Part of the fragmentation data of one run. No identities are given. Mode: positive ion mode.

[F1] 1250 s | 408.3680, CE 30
│ m/z │ Intensity │
│ 88.1121 │ 100.0 │
│ 164.9100 │ 64.6 │
│ 195.1232 │ 62.2 │
│ 350.8372 │ 63.0 │

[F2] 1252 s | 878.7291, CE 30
│ m/z │ Intensity │
│ 118.0875 │ 8.7 │
│ 175.0335 │ 7.5 │
│ 610.4885 │ 13.1 │
│ 789.0910 │ 8.6 │
│ 878.7244 │ 100.0 │

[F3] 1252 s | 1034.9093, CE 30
│ m/z │ Intensity │
│ 160.1378 │ 93.2 │
│ 220.4994 │ 92.4 │
│ 263.3152 │ 100.0 │
│ 322.0662 │ 99.1 │

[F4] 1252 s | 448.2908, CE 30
│ m/z │ Intensity │
│ 82.0012 │ 16.5 │
│ 88.1120 │ 100.0 │
│ 99.8944 │ 19.7 │
│ 102.1274 │ 53.5 │

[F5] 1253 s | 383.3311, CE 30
│ m/z │ Intensity │
│ 54.1622 │ 17.0 │
│ 69.7834 │ 18.3 │
│ 88.1117 │ 19.8 │
│ 352.9518 │ 18.8 │
│ 383.3327 │ 100.0 │

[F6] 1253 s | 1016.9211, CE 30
│ m/z │ Intensity │
│ 141.1882 │ 47.5 │
│ 177.0190 │ 47.5 │
│ 368.3506 │ 48.4 │
│ 589.5178 │ 77.0 │
│ 590.5323 │ 45.4 │
│ 717.6397 │ 100.0 │
│ 731.6546 │ 82.3 │
│ 940.9398 │ 42.4 │

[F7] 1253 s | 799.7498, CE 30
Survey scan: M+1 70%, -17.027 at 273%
│ m/z │ Intensity │
│ 95.0853 │ 74.9 │
│ 97.1008 │ 74.2 │
│ 109.1013 │ 60.9 │
│ 111.1171 │ 60.5 │
│ 184.0739 │ 78.0 │
│ 511.4650 │ 54.4 │
│ 525.4790 │ 52.5 │
│ 538.4948 │ 65.3 │
│ 539.4954 │ 100.0 │
│ 540.4965 │ 62.3 │

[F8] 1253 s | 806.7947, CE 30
│ m/z │ Intensity │
│ 88.1120 │ 100.0 │
│ 184.0741 │ 40.8 │
│ 550.7215 │ 25.2 │
│ 618.8542 │ 21.9 │
│ 723.8888 │ 28.3 │

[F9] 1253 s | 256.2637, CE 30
│ m/z │ Intensity │
│ 62.7700 │ 11.9 │
│ 99.6883 │ 11.0 │
│ 137.7430 │ 11.2 │
│ 256.2630 │ 100.0 │

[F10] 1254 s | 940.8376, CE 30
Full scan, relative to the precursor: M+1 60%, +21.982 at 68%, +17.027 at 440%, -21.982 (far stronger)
│ m/z │ Intensity │
│ 109.1008 │ 82.8 │
│ 119.0860 │ 60.3 │
│ 121.1011 │ 55.0 │
│ 131.0856 │ 75.0 │
│ 439.1252 │ 54.7 │
│ 617.5372 │ 70.5 │
│ 619.5574 │ 94.5 │
│ 641.5460 │ 100.0 │
│ 662.8718 │ 59.9 │

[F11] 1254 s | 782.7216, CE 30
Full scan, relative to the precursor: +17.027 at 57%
│ m/z │ Intensity │
│ 86.0046 │ 58.3 │
│ 184.0734 │ 100.0 │
│ 210.0436 │ 65.6 │
│ 583.5712 │ 64.6 │

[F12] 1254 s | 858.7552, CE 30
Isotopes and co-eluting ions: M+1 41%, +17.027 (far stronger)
│ m/z │ Intensity │
│ 95.0856 │ 64.6 │
│ 97.1009 │ 30.9 │
│ 109.1012 │ 54.6 │
│ 135.1171 │ 39.1 │
│ 248.9034 │ 25.3 │
│ 250.2515 │ 47.7 │
│ 573.4929 │ 31.9 │
│ 575.5032 │ 100.0 │
│ 858.7593 │ 65.3 │

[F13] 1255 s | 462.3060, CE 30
│ m/z │ Intensity │
│ 50.1793 │ 19.9 │
│ 57.4672 │ 17.9 │
│ 82.8088 │ 18.5 │
│ 84.5331 │ 16.7 │
│ 85.3271 │ 18.1 │
│ 88.1120 │ 100.0 │
│ 99.1113 │ 20.9 │
│ 102.1276 │ 56.1 │

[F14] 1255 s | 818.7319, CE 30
│ m/z │ Intensity │
│ 95.0854 │ 72.7 │
│ 101.0394 │ 93.6 │
│ 184.0735 │ 88.5 │
│ 306.6828 │ 83.0 │
│ 537.3783 │ 84.8 │
│ 549.4872 │ 89.7 │
│ 575.5038 │ 100.0 │

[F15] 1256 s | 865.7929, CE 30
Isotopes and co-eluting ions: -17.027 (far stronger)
│ m/z │ Intensity │
│ 94.3537 │ 100.0 │
│ 274.1554 │ 98.6 │
│ 494.2541 │ 99.6 │

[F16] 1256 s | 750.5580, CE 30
│ m/z │ Intensity │
│ 88.1119 │ 100.0 │
│ 228.0861 │ 4.7 │
│ 281.2823 │ 4.8 │
│ 537.8448 │ 5.5 │

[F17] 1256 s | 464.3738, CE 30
│ m/z │ Intensity │
│ 74.0964 │ 100.0 │
│ 88.1120 │ 96.8 │
│ 102.1277 │ 50.2 │
│ 310.0236 │ 32.3 │
│ 313.3087 │ 33.0 │

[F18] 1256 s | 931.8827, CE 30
│ m/z │ Intensity │
│ 102.1275 │ 100.0 │

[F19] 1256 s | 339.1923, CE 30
│ m/z │ Intensity │
│ 72.0558 │ 39.6 │
│ 77.8564 │ 32.3 │
│ 102.1274 │ 100.0 │
│ 121.6102 │ 36.2 │
│ 127.0936 │ 36.0 │

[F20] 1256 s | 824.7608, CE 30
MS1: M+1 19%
│ m/z │ Intensity │
│ 95.0854 │ 98.5 │
│ 184.0728 │ 100.0 │
│ 352.1678 │ 52.5 │
│ 565.5119 │ 74.7 │
│ 566.5057 │ 74.8 │
│ 579.5184 │ 68.8 │
│ 656.0500 │ 57.1 │
│ 691.8318 │ 56.9 │
│ 695.9748 │ 56.2 │

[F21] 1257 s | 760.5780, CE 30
│ m/z │ Intensity │
│ 87.9932 │ 58.0 │
│ 89.0600 │ 74.5 │
│ 133.0852 │ 100.0 │
│ 184.0737 │ 89.5 │
│ 189.1583 │ 49.5 │
│ 322.6519 │ 51.3 │
│ 354.8767 │ 56.2 │
│ 552.7151 │ 50.9 │
│ 587.3065 │ 55.9 │

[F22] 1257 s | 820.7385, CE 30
│ m/z │ Intensity │
│ 102.1276 │ 100.0 │
│ 165.9541 │ 15.4 │
│ 184.0737 │ 38.8 │
│ 535.4749 │ 59.0 │
│ 575.5109 │ 24.7 │

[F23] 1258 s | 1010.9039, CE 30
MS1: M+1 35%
│ m/z │ Intensity │
│ 343.7863 │ 87.2 │
│ 411.9366 │ 81.7 │
│ 625.2409 │ 82.5 │
│ 643.4901 │ 100.0 │
│ 737.3790 │ 86.4 │
│ 774.3226 │ 81.0 │

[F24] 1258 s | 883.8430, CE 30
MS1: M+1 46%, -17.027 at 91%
│ m/z │ Intensity │
│ 95.0856 │ 100.0 │
│ 107.0843 │ 39.7 │
│ 109.1009 │ 50.7 │
│ 422.7288 │ 42.2 │
│ 545.4922 │ 74.7 │
│ 601.5193 │ 69.1 │
│ 603.5295 │ 53.2 │

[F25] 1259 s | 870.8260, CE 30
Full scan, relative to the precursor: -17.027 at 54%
│ m/z │ Intensity │
│ 95.0851 │ 92.3 │
│ 161.1343 │ 100.0 │
│ 265.7958 │ 78.0 │
│ 336.3188 │ 79.6 │

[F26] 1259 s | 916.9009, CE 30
│ m/z │ Intensity │
│ 102.1273 │ 100.0 │
│ 290.2267 │ 72.9 │
│ 542.9551 │ 57.3 │
│ 619.5624 │ 96.1 │

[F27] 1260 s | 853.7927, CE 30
│ m/z │ Intensity │
│ 494.3819 │ 91.4 │
│ 578.8552 │ 93.2 │
│ 589.1768 │ 100.0 │

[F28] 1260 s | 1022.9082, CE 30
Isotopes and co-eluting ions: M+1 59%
│ m/z │ Intensity │
│ 160.8431 │ 83.7 │
│ 164.4302 │ 100.0 │
│ 240.7562 │ 79.8 │
│ 467.6133 │ 96.6 │

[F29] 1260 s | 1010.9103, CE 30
│ m/z │ Intensity │
│ 123.7584 │ 91.9 │
│ 247.4672 │ 80.6 │
│ 335.9622 │ 86.9 │
│ 472.4445 │ 100.0 │

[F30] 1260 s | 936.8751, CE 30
│ m/z │ Intensity │
│ 102.1283 │ 90.7 │
│ 151.2886 │ 96.9 │
│ 400.1826 │ 80.6 │
│ 617.5453 │ 100.0 │

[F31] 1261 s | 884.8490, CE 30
│ m/z │ Intensity │
│ 95.0858 │ 100.0 │
│ 109.1011 │ 91.9 │
│ 256.8366 │ 65.4 │
│ 289.2540 │ 95.4 │
│ 295.9490 │ 68.8 │
│ 386.6808 │ 73.5 │
│ 390.8316 │ 64.4 │
│ 550.8591 │ 65.7 │

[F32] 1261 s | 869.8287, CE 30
│ m/z │ Intensity │
│ 154.9071 │ 100.0 │

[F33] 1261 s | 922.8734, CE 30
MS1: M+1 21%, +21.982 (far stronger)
│ m/z │ Intensity │
│ 102.1275 │ 100.0 │
│ 103.1307 │ 17.5 │

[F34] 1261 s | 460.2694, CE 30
│ m/z │ Intensity │
│ 74.9279 │ 42.6 │
│ 77.0579 │ 42.5 │
│ 88.1118 │ 100.0 │
│ 102.1275 │ 84.6 │
│ 159.0655 │ 88.9 │
│ 383.3161 │ 69.0 │

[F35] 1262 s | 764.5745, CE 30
│ m/z │ Intensity │
│ 102.1275 │ 100.0 │

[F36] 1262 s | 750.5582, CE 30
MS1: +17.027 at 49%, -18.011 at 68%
│ m/z │ Intensity │
│ 88.1120 │ 100.0 │
│ 186.9566 │ 5.7 │
│ 452.9082 │ 5.6 │
│ 535.1359 │ 6.9 │
│ 663.6981 │ 5.6 │

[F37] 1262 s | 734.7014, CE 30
│ m/z │ Intensity │
│ 83.4264 │ 99.3 │
│ 86.6817 │ 93.9 │
│ 246.5220 │ 100.0 │
│ 262.9932 │ 94.6 │
│ 699.8804 │ 98.6 │

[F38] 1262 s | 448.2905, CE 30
│ m/z │ Intensity │
│ 78.8690 │ 37.7 │
│ 88.1122 │ 100.0 │
│ 102.1272 │ 79.8 │
│ 120.8378 │ 43.7 │

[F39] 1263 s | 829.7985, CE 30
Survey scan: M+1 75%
│ m/z │ Intensity │
│ 95.0854 │ 11.3 │
│ 184.0733 │ 17.3 │
│ 225.2221 │ 12.5 │
│ 264.1052 │ 5.6 │
│ 272.2971 │ 8.7 │
│ 438.8355 │ 6.1 │
│ 523.4735 │ 33.3 │
│ 570.5471 │ 100.0 │
│ 570.6514 │ 7.8 │
│ 571.5503 │ 12.4 │

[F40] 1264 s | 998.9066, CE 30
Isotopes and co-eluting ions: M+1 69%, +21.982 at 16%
│ m/z │ Intensity │
│ 105.0352 │ 90.5 │
│ 167.0733 │ 90.7 │
│ 316.3390 │ 100.0 │
│ 608.6104 │ 96.9 │

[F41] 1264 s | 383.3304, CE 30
│ m/z │ Intensity │
│ 74.4559 │ 27.9 │
│ 222.3345 │ 21.2 │
│ 240.2912 │ 24.7 │
│ 383.3308 │ 100.0 │

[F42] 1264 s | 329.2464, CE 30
│ m/z │ Intensity │
│ 88.1125 │ 32.0 │
│ 102.1272 │ 100.0 │
│ 148.0373 │ 17.5 │
│ 298.8437 │ 17.4 │

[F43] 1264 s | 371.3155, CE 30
│ m/z │ Intensity │
│ 135.1217 │ 88.1 │
│ 172.8271 │ 100.0 │
│ 200.8341 │ 99.4 │
│ 249.8960 │ 93.4 │

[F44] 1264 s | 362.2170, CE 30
│ m/z │ Intensity │
│ 52.7322 │ 91.1 │
│ 67.8268 │ 77.1 │
│ 68.1347 │ 69.7 │
│ 69.6441 │ 73.5 │
│ 70.1334 │ 71.2 │
│ 88.1119 │ 100.0 │
│ 102.1279 │ 81.2 │
│ 119.2119 │ 72.2 │
│ 131.9458 │ 87.8 │

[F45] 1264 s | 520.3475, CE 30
│ m/z │ Intensity │
│ 75.7193 │ 61.2 │
│ 76.7511 │ 48.2 │
│ 88.1119 │ 100.0 │
│ 102.1277 │ 77.0 │
│ 154.4963 │ 44.6 │
│ 161.8046 │ 48.5 │

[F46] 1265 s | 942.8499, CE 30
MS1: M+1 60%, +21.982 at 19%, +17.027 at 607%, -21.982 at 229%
│ m/z │ Intensity │
│ 109.1011 │ 81.5 │
│ 121.1012 │ 100.0 │
│ 325.6730 │ 57.6 │
│ 569.9883 │ 60.6 │
│ 616.5413 │ 97.0 │
│ 642.5611 │ 78.6 │
│ 643.5577 │ 58.3 │
│ 666.6085 │ 68.9 │

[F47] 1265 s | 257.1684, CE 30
│ m/z │ Intensity │
│ 58.1908 │ 19.4 │
│ 62.7234 │ 20.9 │
│ 118.7241 │ 19.1 │
│ 180.1550 │ 20.5 │
│ 257.1675 │ 100.0 │

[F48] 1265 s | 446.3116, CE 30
│ m/z │ Intensity │
│ 88.1120 │ 100.0 │
│ 102.1280 │ 90.6 │
│ 162.1984 │ 54.0 │
│ 310.8270 │ 49.2 │
│ 359.2952 │ 47.1 │

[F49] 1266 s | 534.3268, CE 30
│ m/z │ Intensity │
│ 56.8977 │ 72.9 │
│ 88.1116 │ 73.5 │
│ 102.1273 │ 100.0 │
│ 103.0040 │ 71.9 │
│ 159.8125 │ 76.2 │
│ 394.1185 │ 74.6 │

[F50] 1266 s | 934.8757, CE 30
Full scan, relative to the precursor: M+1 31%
│ m/z │ Intensity │
│ 102.1275 │ 100.0 │
│ 103.1310 │ 10.0 │

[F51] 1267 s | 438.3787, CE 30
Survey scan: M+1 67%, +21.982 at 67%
│ m/z │ Intensity │
│ 65.9453 │ 32.8 │
│ 88.0880 │ 33.3 │
│ 89.0595 │ 100.0 │
│ 128.1545 │ 34.9 │
│ 133.0860 │ 95.0 │
│ 177.1116 │ 30.3 │
│ 224.9489 │ 34.8 │
│ 239.1486 │ 90.3 │

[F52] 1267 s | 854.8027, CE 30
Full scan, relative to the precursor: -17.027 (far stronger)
│ m/z │ Intensity │
│ 95.0853 │ 99.9 │
│ 490.2126 │ 92.2 │
│ 547.4479 │ 82.6 │
│ 554.5132 │ 91.0 │
│ 580.1424 │ 100.0 │
│ 593.5397 │ 89.8 │

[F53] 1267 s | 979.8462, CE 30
│ m/z │ Intensity │
│ 136.8637 │ 100.0 │
│ 206.1182 │ 77.7 │
│ 219.1600 │ 87.1 │

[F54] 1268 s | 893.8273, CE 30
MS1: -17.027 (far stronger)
│ m/z │ Intensity │
│ 95.0032 │ 61.6 │
│ 95.0853 │ 69.1 │
│ 325.2748 │ 94.7 │
│ 592.5405 │ 100.0 │
│ 609.4827 │ 89.3 │
│ 625.5152 │ 85.5 │
│ 728.4114 │ 65.3 │

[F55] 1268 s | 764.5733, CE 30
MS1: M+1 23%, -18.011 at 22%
│ m/z │ Intensity │
│ 83.4518 │ 4.3 │
│ 102.1275 │ 100.0 │
│ 626.5812 │ 4.4 │

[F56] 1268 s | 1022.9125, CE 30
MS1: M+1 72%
│ m/z │ Intensity │
│ 106.4408 │ 79.9 │
│ 114.2531 │ 84.7 │
│ 379.5400 │ 89.7 │
│ 770.9393 │ 100.0 │
│ 894.0880 │ 88.4 │

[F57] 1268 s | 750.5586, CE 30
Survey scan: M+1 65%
│ m/z │ Intensity │
│ 88.1119 │ 100.0 │
│ 92.4772 │ 5.9 │
│ 134.3200 │ 5.6 │
│ 168.0004 │ 5.1 │
│ 228.4593 │ 5.6 │

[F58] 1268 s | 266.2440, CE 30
│ m/z │ Intensity │
│ 102.1274 │ 100.0 │
│ 246.1399 │ 4.5 │

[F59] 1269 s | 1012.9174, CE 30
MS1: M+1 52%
│ m/z │ Intensity │
│ 131.5261 │ 98.7 │
│ 148.8992 │ 89.1 │
│ 188.9515 │ 100.0 │
│ 841.5753 │ 94.8 │

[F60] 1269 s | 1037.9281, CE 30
│ m/z │ Intensity │
│ 171.6282 │ 71.9 │
│ 262.9602 │ 100.0 │
│ 355.9809 │ 84.9 │
│ 905.6719 │ 92.6 │

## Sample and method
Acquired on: Thermo Orbitrap ID-X Tribrid
This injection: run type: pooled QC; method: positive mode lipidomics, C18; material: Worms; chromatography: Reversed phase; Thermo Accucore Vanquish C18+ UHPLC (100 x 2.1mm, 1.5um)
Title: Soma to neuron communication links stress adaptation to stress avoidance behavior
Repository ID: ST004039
